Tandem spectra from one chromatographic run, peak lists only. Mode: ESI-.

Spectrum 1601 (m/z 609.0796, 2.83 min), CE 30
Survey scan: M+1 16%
78.9572, 0.590
80.9615, 0.113
96.9677, 0.147
158.9234, 0.303
160.9279, 0.136
272.9558, 0.124
274.9600, 0.147
282.0371, 0.125
283.0412, 0.105
384.9817, 0.100
385.9867, 0.136
386.9871, 0.218
387.9896, 0.197
609.0799, 1.000

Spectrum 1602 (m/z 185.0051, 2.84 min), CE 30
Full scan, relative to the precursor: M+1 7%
73.0277, 0.186
78.9571, 0.117
96.9677, 0.192
99.0071, 0.038
99.9238, 0.027
117.0174, 1.000
118.0208, 0.032
123.0794, 0.044
128.0331, 0.030
140.8983, 0.022
141.0902, 0.202
156.8927, 0.025

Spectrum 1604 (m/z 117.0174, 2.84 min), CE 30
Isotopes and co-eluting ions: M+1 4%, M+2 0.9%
73.0277, 1.000
74.0310, 0.044
99.0069, 0.092
117.0174, 0.243

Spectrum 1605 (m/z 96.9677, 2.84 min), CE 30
78.9572, 1.000
96.9678, 0.201

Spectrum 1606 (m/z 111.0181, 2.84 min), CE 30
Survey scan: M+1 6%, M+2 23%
59.0120, 0.007
67.0171, 0.012
67.0282, 0.013
83.0120, 0.008
111.0181, 1.000

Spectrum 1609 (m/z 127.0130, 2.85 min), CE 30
82.0278, 0.307
84.0436, 0.084
105.0893, 0.071
117.9413, 0.069
127.0130, 1.000

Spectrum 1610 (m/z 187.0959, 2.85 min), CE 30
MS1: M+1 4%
59.0121, 0.260
99.9239, 0.225
100.0749, 0.093
102.0542, 0.398
115.9187, 0.121
116.9266, 0.073
125.0953, 1.000
126.0989, 0.063
128.0334, 0.635
141.8662, 0.247
144.0647, 0.218
159.8768, 0.120
170.0442, 0.201
187.0958, 0.814

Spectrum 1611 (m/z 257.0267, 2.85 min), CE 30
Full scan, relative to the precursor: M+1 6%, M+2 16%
73.0277, 0.107
99.9238, 0.058
103.9183, 0.022
116.9267, 0.035
117.0174, 1.000
118.0211, 0.038
161.9604, 0.034
201.9559, 0.033
211.9410, 0.046
212.9486, 0.024
213.9561, 0.093
244.9377, 0.028
257.0264, 0.040

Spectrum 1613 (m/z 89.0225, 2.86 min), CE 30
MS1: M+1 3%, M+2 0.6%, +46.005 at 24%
60.9913, 0.129
66.9509, 0.006
71.0120, 0.030
87.0068, 0.013
89.0225, 1.000

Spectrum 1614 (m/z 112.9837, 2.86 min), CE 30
68.9939, 1.000
69.0329, 0.126
85.0277, 0.120
112.9836, 0.062

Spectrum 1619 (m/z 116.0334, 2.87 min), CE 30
73.0277, 1.000
99.0069, 0.104

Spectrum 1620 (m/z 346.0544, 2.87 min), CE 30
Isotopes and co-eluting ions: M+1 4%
78.9572, 1.000
96.9678, 0.398
134.0454, 0.025
135.0294, 0.128
138.9782, 0.022
150.9783, 0.043
192.9894, 0.026
210.9998, 0.085
257.0337, 0.022
346.0543, 0.138

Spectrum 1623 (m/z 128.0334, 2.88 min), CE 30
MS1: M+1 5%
82.0281, 0.021
84.0434, 0.021
85.0277, 0.075
101.0224, 0.026
128.0334, 1.000

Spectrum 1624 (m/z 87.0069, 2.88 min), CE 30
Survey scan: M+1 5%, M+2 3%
59.0120, 0.042
66.9863, 0.017
70.1393, 0.022
70.1424, 0.020
87.0069, 1.000

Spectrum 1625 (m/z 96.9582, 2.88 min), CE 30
78.9572, 1.000
96.9582, 0.595

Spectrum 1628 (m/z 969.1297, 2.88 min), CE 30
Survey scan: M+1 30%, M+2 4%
78.9572, 0.174
96.9678, 0.049
111.0180, 0.040
158.9235, 0.111
176.9343, 0.050
272.9558, 0.143
282.0373, 0.143
300.0479, 0.034
323.0273, 0.055
362.0041, 0.078
384.9828, 0.248
402.9926, 0.077
606.0718, 1.000
607.0745, 0.127

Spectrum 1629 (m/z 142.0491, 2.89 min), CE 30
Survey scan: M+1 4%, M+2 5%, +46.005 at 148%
58.9783, 0.047
71.0306, 0.057
99.0434, 0.100
117.1091, 0.041
142.0490, 1.000

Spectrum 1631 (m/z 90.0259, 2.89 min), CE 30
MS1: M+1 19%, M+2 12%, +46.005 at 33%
60.9912, 0.055
61.9946, 0.035
88.0098, 0.013
90.0259, 1.000

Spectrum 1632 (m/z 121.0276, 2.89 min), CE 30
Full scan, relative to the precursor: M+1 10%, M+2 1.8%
61.9865, 0.005
66.0330, 0.011
93.0325, 0.005
94.0279, 0.212
108.0197, 0.010
121.0276, 1.000

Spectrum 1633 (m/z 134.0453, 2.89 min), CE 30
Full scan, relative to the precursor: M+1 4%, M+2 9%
65.0126, 0.026
92.0235, 1.000
107.0344, 0.087
134.0453, 0.474

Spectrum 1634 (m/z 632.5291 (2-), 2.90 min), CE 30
158.9235, 0.218
272.9559, 0.246
282.0372, 0.231
362.0037, 0.114
384.9829, 0.405
402.9935, 0.116
413.9066, 0.107
415.9211, 0.120
456.9121, 0.311
474.9230, 0.137
606.0717, 1.000
607.0750, 0.212
658.9833, 0.927
659.9875, 0.400

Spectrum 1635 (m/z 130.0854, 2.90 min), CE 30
57.0329, 0.026
58.0279, 0.031
59.0120, 0.031
61.9866, 0.105
69.0327, 0.102
73.0275, 0.027
85.0277, 0.083
85.0640, 0.086
86.0594, 0.130
87.0433, 1.000
88.0385, 0.260
112.0385, 0.074
113.0227, 0.117
130.0855, 0.978

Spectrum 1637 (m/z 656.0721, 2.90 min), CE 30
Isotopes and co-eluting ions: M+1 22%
78.9572, 1.000
96.9678, 0.379
158.9236, 0.513
176.9345, 0.249
282.0377, 0.338
300.0475, 0.453
317.9776, 0.148
362.0033, 0.157
380.0139, 0.115
452.0332, 0.096
511.0695, 0.114
539.0655, 0.330
607.0756, 0.141
656.0745, 0.268

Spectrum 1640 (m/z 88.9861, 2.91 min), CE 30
60.9913, 1.000
71.0120, 0.220
87.0068, 0.150
88.9862, 0.475

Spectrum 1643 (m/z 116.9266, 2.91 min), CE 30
73.0277, 1.000
74.0310, 0.034
99.0069, 0.098
116.9266, 0.089

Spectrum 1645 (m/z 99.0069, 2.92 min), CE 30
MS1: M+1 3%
55.0172, 0.326
71.0121, 0.296
72.9912, 0.118
80.9613, 0.154
99.0070, 1.000

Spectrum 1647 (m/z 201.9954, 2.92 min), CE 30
61.9866, 0.130
73.0277, 0.159
99.0068, 0.023
112.0384, 0.038
116.9269, 0.023
117.0174, 1.000
118.0207, 0.033
135.0295, 0.070
164.8350, 0.050

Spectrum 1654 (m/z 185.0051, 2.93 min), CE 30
73.0277, 0.191
78.9572, 0.109
96.9677, 0.153
99.0068, 0.037
117.0174, 1.000
118.0208, 0.038
123.0799, 0.037
141.0903, 0.156

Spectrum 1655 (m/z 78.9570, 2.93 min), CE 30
63.9606, 0.019
68.6435, 0.025
78.9572, 1.000

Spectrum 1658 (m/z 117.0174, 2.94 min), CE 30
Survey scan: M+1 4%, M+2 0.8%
73.0277, 1.000
74.0311, 0.030
99.0069, 0.100
117.0174, 0.230

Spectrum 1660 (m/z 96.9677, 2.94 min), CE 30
78.9572, 1.000
79.9554, 0.022
96.9678, 0.184

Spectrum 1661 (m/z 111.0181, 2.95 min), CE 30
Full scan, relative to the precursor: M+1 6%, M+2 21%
67.0170, 0.011
67.0282, 0.014
68.0122, 0.023
83.0119, 0.007
111.0181, 1.000

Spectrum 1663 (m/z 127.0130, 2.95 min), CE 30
82.0279, 0.466
83.0482, 0.119
84.0435, 0.123
127.0130, 1.000

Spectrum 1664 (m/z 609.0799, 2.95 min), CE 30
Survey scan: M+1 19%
78.9572, 0.610
80.9615, 0.115
96.9678, 0.163
158.9235, 0.317
160.9279, 0.152
176.9344, 0.112
272.9562, 0.161
274.9602, 0.145
282.0381, 0.119
283.0410, 0.114
385.9866, 0.141
386.9867, 0.210
387.9898, 0.221
609.0792, 1.000

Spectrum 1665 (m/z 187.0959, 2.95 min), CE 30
59.0121, 0.369
99.9240, 0.201
100.0749, 0.146
102.0542, 0.614
115.9189, 0.130
116.9267, 0.090
125.0953, 1.000
128.0334, 0.932
141.8663, 0.244
144.0647, 0.345
146.0443, 0.109
159.8769, 0.174
170.0443, 0.286
187.0958, 0.775

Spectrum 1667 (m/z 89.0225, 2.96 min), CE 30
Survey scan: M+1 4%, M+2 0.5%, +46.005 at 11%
60.9914, 0.154
71.0119, 0.041
87.0064, 0.019
89.0225, 1.000

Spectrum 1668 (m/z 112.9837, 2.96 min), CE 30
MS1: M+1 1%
68.9939, 1.000
69.0328, 0.181
85.0277, 0.107
112.9837, 0.055

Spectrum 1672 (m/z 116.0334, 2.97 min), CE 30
73.0277, 1.000
99.0069, 0.101

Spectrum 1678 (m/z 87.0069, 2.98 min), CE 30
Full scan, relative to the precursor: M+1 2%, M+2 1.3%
52.7866, 0.016
53.1931, 0.019
58.4620, 0.018
59.0120, 0.028
65.4728, 0.016
67.0647, 0.019
70.1410, 0.037
72.5498, 0.016
82.8196, 0.020
87.0069, 1.000

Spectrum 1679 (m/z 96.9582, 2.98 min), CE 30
78.9572, 1.000
96.9582, 0.551

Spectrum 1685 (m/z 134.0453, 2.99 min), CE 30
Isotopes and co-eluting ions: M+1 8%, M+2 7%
65.0126, 0.023
92.0235, 0.981
107.0345, 0.158
134.0453, 1.000

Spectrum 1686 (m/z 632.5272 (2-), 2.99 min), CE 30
158.9236, 0.170
272.9560, 0.209
282.0372, 0.193
362.0035, 0.119
384.9828, 0.365
402.9940, 0.120
413.9069, 0.084
415.9221, 0.119
456.9122, 0.269
474.9238, 0.124
606.0718, 0.880
607.0753, 0.163
658.9833, 1.000
659.9872, 0.298

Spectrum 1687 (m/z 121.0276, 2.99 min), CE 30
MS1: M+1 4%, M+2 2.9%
66.0330, 0.014
93.0327, 0.010
94.0280, 0.204
108.0197, 0.014
121.0276, 1.000

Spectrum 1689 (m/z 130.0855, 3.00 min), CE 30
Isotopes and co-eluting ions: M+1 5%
57.0329, 0.015
58.0280, 0.023
59.0120, 0.019
61.9866, 0.034
69.0327, 0.061
73.0274, 0.016
85.0277, 0.057
85.0640, 0.064
86.0591, 0.091
87.0433, 0.650
88.0385, 0.371
112.0386, 0.060
113.0227, 0.069
130.0855, 1.000

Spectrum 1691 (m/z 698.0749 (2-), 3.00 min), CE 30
158.9236, 0.106
272.9559, 0.111
282.0373, 0.121
362.0037, 0.058
384.9824, 0.208
402.9950, 0.057
415.9200, 0.089
456.9120, 0.105
458.9141, 0.101
606.0718, 0.709
607.0757, 0.137
658.9834, 1.000
659.9866, 0.332
661.9913, 0.067

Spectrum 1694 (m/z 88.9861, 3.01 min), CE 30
60.9913, 1.000
71.0119, 0.176
87.0069, 0.151
88.9862, 0.624

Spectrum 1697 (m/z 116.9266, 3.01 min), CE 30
73.0277, 1.000
74.0310, 0.035
99.0069, 0.092
116.9267, 0.072

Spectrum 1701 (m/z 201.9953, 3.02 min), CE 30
61.9866, 0.113
73.0277, 0.136
99.0069, 0.023
99.9237, 0.022
112.0383, 0.031
116.9267, 0.025
117.0175, 1.000
118.0207, 0.030
128.0333, 0.026
135.0293, 0.032
164.8347, 0.036

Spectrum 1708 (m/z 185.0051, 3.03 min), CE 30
73.0277, 0.179
78.9571, 0.098
96.9677, 0.150
99.0070, 0.035
99.9239, 0.023
117.0174, 1.000
118.0211, 0.035
123.0796, 0.032
141.0903, 0.160
156.8931, 0.025

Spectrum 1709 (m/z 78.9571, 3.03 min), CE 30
63.9606, 0.026
78.9572, 1.000

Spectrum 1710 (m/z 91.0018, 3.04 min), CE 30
57.9535, 0.211
62.9399, 0.311
62.9954, 0.464
65.0126, 1.000
71.0317, 0.301

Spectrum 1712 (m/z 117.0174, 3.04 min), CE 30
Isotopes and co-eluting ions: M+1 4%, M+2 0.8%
73.0277, 1.000
74.0311, 0.028
99.0069, 0.097
117.0175, 0.247

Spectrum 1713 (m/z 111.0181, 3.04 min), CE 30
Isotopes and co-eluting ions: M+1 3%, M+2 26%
67.0285, 0.011
68.0122, 0.011
68.0236, 0.010
84.0435, 0.007
111.0181, 1.000

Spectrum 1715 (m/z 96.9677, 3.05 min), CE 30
78.9572, 1.000
96.9678, 0.186

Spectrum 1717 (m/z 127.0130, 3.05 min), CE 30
82.0280, 0.272
83.0482, 0.044
84.0435, 0.103
100.0385, 0.052
127.0130, 1.000

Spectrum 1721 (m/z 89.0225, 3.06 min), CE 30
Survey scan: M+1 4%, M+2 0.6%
60.9913, 0.171
63.9809, 0.005
71.0120, 0.025
87.0069, 0.023
89.0226, 1.000

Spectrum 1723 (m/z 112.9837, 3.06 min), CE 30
68.9939, 1.000
69.0328, 0.156
85.0277, 0.118
112.9839, 0.050

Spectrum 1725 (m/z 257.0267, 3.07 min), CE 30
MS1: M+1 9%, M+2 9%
73.0277, 0.107
99.9239, 0.060
103.9184, 0.024
115.9190, 0.024
116.9267, 0.036
117.0175, 1.000
118.0209, 0.036
161.9602, 0.052
201.9562, 0.034
211.9406, 0.036
212.9482, 0.025
213.9559, 0.102
244.9383, 0.043
257.0270, 0.043

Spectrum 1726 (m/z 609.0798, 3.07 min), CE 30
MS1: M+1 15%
78.9572, 0.528
96.9679, 0.148
111.0182, 0.105
158.9235, 0.274
160.9279, 0.144
176.9344, 0.117
272.9558, 0.137
274.9612, 0.134
282.0371, 0.118
284.0435, 0.103
385.9865, 0.104
386.9869, 0.184
387.9903, 0.180
609.0795, 1.000

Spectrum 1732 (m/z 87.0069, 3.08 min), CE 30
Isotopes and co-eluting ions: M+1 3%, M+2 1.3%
51.6435, 0.015
53.0328, 0.013
63.1487, 0.015
64.1622, 0.014
69.4859, 0.043
78.6805, 0.017
87.0069, 1.000

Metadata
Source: Homo sapiens
Genotype: wild type (negative control shRNA)
Treatment: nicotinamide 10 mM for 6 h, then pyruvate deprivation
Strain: RKO
Method: negative mode, HSS T3 reversed phase
Time: 72 h pyruvate deprivation
Material: colorectal cancer cells
Project: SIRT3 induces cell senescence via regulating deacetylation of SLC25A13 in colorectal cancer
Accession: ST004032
